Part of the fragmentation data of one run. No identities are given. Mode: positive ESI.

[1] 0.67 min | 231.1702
120.080[38]  129.101[100]  130.066[49]  132.101[68]  140.067[41]  170.060[38]  184.076[45]  186.053[67]  187.144[37]  214.048[61]

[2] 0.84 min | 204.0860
115.053[18]  118.065[100]  130.064[25]  132.080[30]  142.063[32]  143.071[47]  144.080[45]  146.059[96]  159.092[20]  188.071[20]

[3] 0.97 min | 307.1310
120.080[40]  124.074[18]  129.102[22]  134.026[36]  134.060[100]  135.063[20]  152.070[81]  153.072[13]  172.094[15]  289.115[13]

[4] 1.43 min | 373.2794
116.068[24]  129.102[100]  136.038[56]  152.143[33]  178.049[57]  196.061[64]  197.165[35]  225.064[30]  226.116[28]  245.186[23]

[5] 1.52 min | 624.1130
367.059[3]  385.070[6]  403.080[4]  447.070[4]  455.985[3]  475.994[3]  477.989[5]  540.005[15]  558.016[4]  622.028[100]

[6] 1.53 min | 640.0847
134.059[11]  267.989[12]  383.031[89]  384.035[23]  401.043[19]  427.021[74]  428.023[14]  444.024[11]  445.032[100]  446.035[22]

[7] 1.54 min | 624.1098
385.067[10]  393.969[5]  403.079[5]  429.057[5]  447.067[5]  455.984[3]  477.984[9]  540.002[16]  558.013[5]  622.025[100]

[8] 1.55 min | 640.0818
267.988[13]  383.030[100]  384.033[23]  401.039[17]  427.020[65]  428.022[18]  443.036[13]  444.025[11]  445.030[98]  446.033[26]

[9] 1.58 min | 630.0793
160.039[16]  178.048[70]  196.059[100]  197.061[24]  240.025[47]  391.036[17]  415.069[52]  416.070[16]  453.037[26]  482.978[16]

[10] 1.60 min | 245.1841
108.044[18]  132.104[19]  142.066[16]  144.075[16]  146.061[41]  156.079[100]  170.059[21]  198.090[16]  226.086[18]  228.062[20]

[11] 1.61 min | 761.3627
187.142[53]  213.085[43]  215.135[49]  217.077[24]  314.132[49]  415.180[28]  428.178[39]  433.187[100]  547.235[30]  642.303[35]

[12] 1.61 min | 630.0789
178.047[87]  179.052[25]  196.058[100]  197.062[40]  240.022[54]  409.043[43]  415.067[82]  416.073[32]  417.073[26]  453.037[29]

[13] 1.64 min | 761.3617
187.143[22]  213.084[29]  215.138[20]  296.122[22]  314.132[31]  329.180[29]  415.181[23]  428.175[17]  433.189[100]  547.232[40]

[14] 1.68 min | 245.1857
108.046[15]  129.070[31]  130.064[25]  132.101[17]  144.079[23]  156.080[100]  170.059[21]  184.075[23]  199.084[17]  228.063[31]

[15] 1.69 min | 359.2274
120.079[29]  129.066[35]  166.085[34]  169.132[24]  178.072[46]  196.062[24]  196.143[61]  197.126[100]  214.154[30]  215.137[30]

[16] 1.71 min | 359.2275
120.080[31]  129.065[45]  156.074[28]  169.132[45]  178.071[40]  187.108[45]  196.144[80]  197.127[100]  214.155[58]  215.138[39]

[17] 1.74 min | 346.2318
108.046[19]  136.039[81]  155.114[25]  166.048[24]  178.049[100]  196.060[90]  199.179[30]  215.138[25]  233.149[24]  245.185[45]

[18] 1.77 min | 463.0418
102.056[14]  110.069[12]  120.080[100]  121.083[15]  129.103[16]  173.094[13]  178.049[25]  196.060[18]  265.154[88]  266.157[17]

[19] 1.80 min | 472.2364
120.081[26]  136.037[30]  136.072[27]  178.047[30]  190.015[28]  201.121[35]  208.024[30]  227.101[26]  229.153[100]  385.068[31]

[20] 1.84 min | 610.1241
134.061[16]  196.060[21]  218.041[84]  229.155[45]  327.091[15]  345.102[19]  371.080[19]  389.091[24]  415.070[100]  416.071[15]

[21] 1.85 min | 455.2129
116.069[34]  129.100[21]  170.059[35]  178.048[34]  188.071[100]  195.077[51]  196.059[24]  215.135[20]  223.071[90]  294.142[35]

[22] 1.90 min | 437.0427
120.080[14]  129.098[7]  132.103[14]  134.097[11]  178.049[16]  196.062[12]  197.125[12]  199.175[8]  245.184[100]  345.099[6]

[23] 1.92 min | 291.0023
100.076[21]  150.051[20]  177.993[43]  188.068[100]  196.003[29]  197.005[22]  205.987[77]  213.995[21]  223.998[89]  258.072[23]

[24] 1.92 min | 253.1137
108.044[20]  136.037[74]  146.098[5]  150.064[8]  178.048[100]  190.019[4]  191.118[5]  192.104[6]  196.058[36]  226.035[4]

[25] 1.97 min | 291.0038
116.048[28]  131.974[26]  177.994[55]  181.985[29]  188.071[55]  196.003[35]  204.010[30]  205.990[100]  223.997[75]  227.046[29]

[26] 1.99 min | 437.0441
134.096[8]  178.050[30]  195.117[7]  196.058[15]  197.127[10]  199.178[15]  241.150[7]  244.122[8]  245.184[100]  260.195[7]

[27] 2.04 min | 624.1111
385.068[12]  403.079[7]  415.971[5]  429.057[5]  447.068[5]  475.992[6]  477.987[8]  540.003[18]  558.011[6]  622.027[100]

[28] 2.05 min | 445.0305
129.101[18]  134.060[40]  136.074[19]  205.989[20]  220.116[21]  224.001[22]  251.101[24]  355.036[19]  383.030[100]  384.031[23]

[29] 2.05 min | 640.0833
267.989[11]  383.031[73]  384.032[16]  401.041[16]  427.020[60]  428.023[16]  444.025[15]  445.030[100]  446.033[32]  463.039[10]

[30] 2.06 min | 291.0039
116.047[21]  129.101[26]  150.054[21]  160.036[29]  177.995[34]  187.973[28]  196.005[39]  205.987[100]  223.998[75]  229.095[24]

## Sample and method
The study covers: Homo sapiens, Rattus norvegicus
Instrument: maXis
Preparation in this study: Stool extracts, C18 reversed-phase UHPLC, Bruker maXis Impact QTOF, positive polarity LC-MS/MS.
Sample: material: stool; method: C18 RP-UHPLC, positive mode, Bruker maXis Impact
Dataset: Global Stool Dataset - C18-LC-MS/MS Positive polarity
